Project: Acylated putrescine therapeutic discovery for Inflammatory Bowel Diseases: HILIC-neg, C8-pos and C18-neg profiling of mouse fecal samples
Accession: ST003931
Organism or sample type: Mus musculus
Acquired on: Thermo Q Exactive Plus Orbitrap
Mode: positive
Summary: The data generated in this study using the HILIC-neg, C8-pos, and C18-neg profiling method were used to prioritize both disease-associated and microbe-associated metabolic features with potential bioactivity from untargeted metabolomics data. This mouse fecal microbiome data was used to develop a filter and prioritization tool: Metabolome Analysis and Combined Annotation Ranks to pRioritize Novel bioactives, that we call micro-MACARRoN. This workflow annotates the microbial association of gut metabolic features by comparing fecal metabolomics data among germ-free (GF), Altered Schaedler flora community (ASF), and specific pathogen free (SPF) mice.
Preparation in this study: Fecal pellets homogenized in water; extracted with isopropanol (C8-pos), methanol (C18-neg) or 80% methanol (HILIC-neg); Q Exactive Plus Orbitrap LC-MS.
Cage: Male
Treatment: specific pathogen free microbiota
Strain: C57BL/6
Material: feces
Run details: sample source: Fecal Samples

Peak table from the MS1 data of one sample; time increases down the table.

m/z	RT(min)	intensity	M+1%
861.544	3.85	3.2e5	56
603.314	3.85	3.0e5	44
548.324	3.85	2.6e5	-
269.211	3.85	2.5e5	-
353.193	3.85	2.3e5	-
440.336	3.85	9.2e5	-
704.478	3.85	8.3e5	33
272.258	3.85	5.4e5	-
447.250	3.85	5.1e5	38
383.268	3.85	4.4e5	45
237.184	3.85	4.2e5	-
748.503	3.85	3.7e5	-
343.264	3.85	3.6e5	-
367.209	3.85	3.4e5	-
405.783	3.85	2.8e5	-
821.553	3.85	2.8e5	62
847.545	3.85	2.3e5	97
769.473	3.85	2.3e5	-
432.367	3.85	2.3e5	-
555.309	3.85	6.6e5	34
301.293	3.85	3.5e5	-
471.309	3.85	3.1e5	44
499.264	3.86	4.8e5	-
290.268	3.86	3.3e5	-
311.221	3.86	3.2e5	-
272.221	3.86	9.7e5	19
385.342	3.86	9.5e5	26
427.295	3.86	6.9e5	32
405.282	3.86	5.9e5	-
449.308	3.86	3.7e5	35
268.227	3.86	3.1e5	-
561.234	3.86	2.9e5	-
365.316	3.86	2.3e5	-
243.195	3.87	7.4e5	13
473.325	3.87	4.3e5	35
413.305	3.87	3.0e5	-
321.205	3.87	2.7e5	-
1074.588	3.87	2.2e5	83
498.324	3.87	2.5e5	-
448.341	3.87	2.5e5	-
417.336	3.87	2.4e5	-
305.279	3.88	2.4e5	-
412.305	3.88	5.0e5	-
455.314	3.88	4.5e5	-
239.161	3.89	9.6e5	16
327.078	3.89	9.5e5	-
550.340	3.89	7.0e5	30
225.185	3.89	2.6e5	-
411.293	3.89	2.5e5	-
628.426	3.89	2.3e5	-
310.235	3.89	6.3e5	-
372.347	3.89	5.3e5	26
398.289	3.89	2.1e5	-
410.289	3.90	1.0e6	-
315.252	3.90	1.0e6	20
511.303	3.90	5.6e5	-
579.317	3.90	3.6e5	41
346.295	3.90	3.4e5	-
501.319	3.90	2.9e5	27
425.337	3.91	4.3e5	-
294.205	3.91	1.3e6	19
368.279	3.91	9.4e5	24
344.279	3.91	7.1e5	22
635.397	3.91	2.6e5	39
403.294	3.92	5.8e5	-
356.279	3.92	4.0e5	-
281.247	3.92	2.7e5	-
674.468	3.92	1.2e6	39
251.164	3.92	2.9e5	-
454.867	3.93	9.8e5	-
447.914	3.93	7.8e5	10
718.494	3.93	7.8e5	39
450.873	3.93	6.5e5	16
456.864	3.93	4.8e5	-
256.263	3.93	4.1e5	-
445.917	3.93	3.8e5	-
461.930	3.93	2.7e5	-
451.908	3.93	2.6e5	-
338.267	3.93	2.5e5	-
234.162	3.93	2.5e5	-
512.306	3.93	2.1e5	-
546.309	3.93	1.1e6	35
390.277	3.93	5.9e5	43
269.172	3.93	2.9e5	-
466.352	3.94	3.6e5	27
368.263	3.94	2.2e5	-
434.303	3.94	7.9e5	45
412.290	3.94	7.6e5	50
387.193	3.94	6.4e5	26
270.206	3.94	4.5e5	18
333.204	3.94	3.4e5	-
762.520	3.94	3.2e5	51
270.242	3.94	2.9e5	-
456.316	3.94	7.5e5	43
313.237	3.94	4.3e5	-
409.175	3.94	4.0e5	22
478.329	3.94	3.6e5	49
483.308	3.95	7.9e5	32
575.325	3.95	4.7e5	29
431.891	3.95	2.7e5	-
463.927	3.95	2.3e5	-
702.407	3.96	6.1e5	49
221.153	3.97	2.5e5	-
257.174	3.97	2.5e5	-
265.216	3.97	2.4e5	-
453.368	3.98	8.2e5	-
416.285	3.98	4.1e5	-
323.221	3.98	2.9e5	-
343.154	3.98	2.5e5	24
439.353	3.99	7.4e5	27
286.237	3.99	4.5e5	-
387.358	3.99	3.8e5	26
240.232	3.99	3.5e5	-
406.262	3.99	2.8e5	-
339.268	3.99	2.7e5	-
454.372	3.99	2.2e5	-
330.263	4.00	6.8e5	20
408.394	4.00	4.6e5	30
515.371	4.00	2.1e5	-
390.263	4.00	2.7e5	-
345.263	4.00	2.3e5	-
335.219	4.01	1.1e6	21
367.245	4.01	1.1e6	-
946.527	4.01	9.0e5	62
517.349	4.01	7.7e5	-
327.252	4.01	6.3e5	28
242.284	4.01	4.9e5	-
525.306	4.01	3.2e5	28
358.294	4.01	2.3e5	-
375.271	4.01	2.2e5	53
732.510	4.01	8.6e5	41
295.226	4.01	7.8e5	-
776.536	4.01	3.9e5	51
399.271	4.01	3.2e5	-
362.289	4.01	2.8e5	-
419.298	4.02	9.6e5	42
397.285	4.02	7.8e5	43
331.187	4.02	3.9e5	-
485.839	4.02	3.2e5	43
366.758	4.02	2.1e5	49
441.311	4.02	9.5e5	49
463.324	4.02	9.2e5	53
238.143	4.02	8.5e5	16
388.342	4.02	8.1e5	28
507.350	4.02	4.7e5	39
291.195	4.02	4.3e5	20
402.230	4.02	3.6e5	25
408.256	4.02	2.5e5	-
820.562	4.02	2.3e5	52
288.253	4.02	2.9e5	-
308.221	4.02	2.5e5	-
388.771	4.02	2.4e5	-
228.268	4.03	9.2e5	-
485.338	4.03	6.5e5	21
518.352	4.03	2.9e5	-
394.294	4.03	2.8e5	-
364.284	4.03	2.8e5	-
346.331	4.03	3.3e5	21
440.276	4.03	3.3e5	-
515.335	4.03	2.8e5	44
370.295	4.04	1.3e6	23
409.342	4.04	4.1e5	27
492.404	4.04	2.6e5	44
391.245	4.05	3.1e5	28
497.359	4.05	2.7e5	37
384.394	4.05	2.1e5	-
337.234	4.06	6.9e5	17
223.063	4.06	6.2e5	-
351.252	4.06	4.0e5	-
297.082	4.06	3.8e5	-
271.190	4.06	3.5e5	-
256.227	4.06	1.0e6	16
438.319	4.06	7.9e5	30
406.292	4.06	3.0e5	-
495.344	4.06	2.2e5	-
352.320	4.07	8.3e5	25
306.203	4.07	7.2e5	-
398.326	4.07	5.9e5	-
384.310	4.07	3.6e5	20
490.388	4.07	3.0e5	35
478.337	4.07	2.8e5	-
817.581	4.07	4.5e5	53
440.336	4.07	4.4e5	-
834.609	4.07	4.4e5	57
315.194	4.07	4.3e5	-
507.377	4.07	4.3e5	-
647.508	4.07	3.2e5	44
339.251	4.07	2.7e5	-
467.347	4.07	2.3e5	-
628.363	4.07	2.2e5	44
386.326	4.08	7.7e5	27
344.315	4.08	5.3e5	-
839.563	4.08	5.2e5	53
459.344	4.08	2.4e5	-
599.340	4.08	2.1e5	-
293.210	4.08	9.5e5	-
450.357	4.08	8.3e5	31
424.341	4.08	5.2e5	-
702.406	4.08	4.2e5	-
332.279	4.08	3.8e5	21
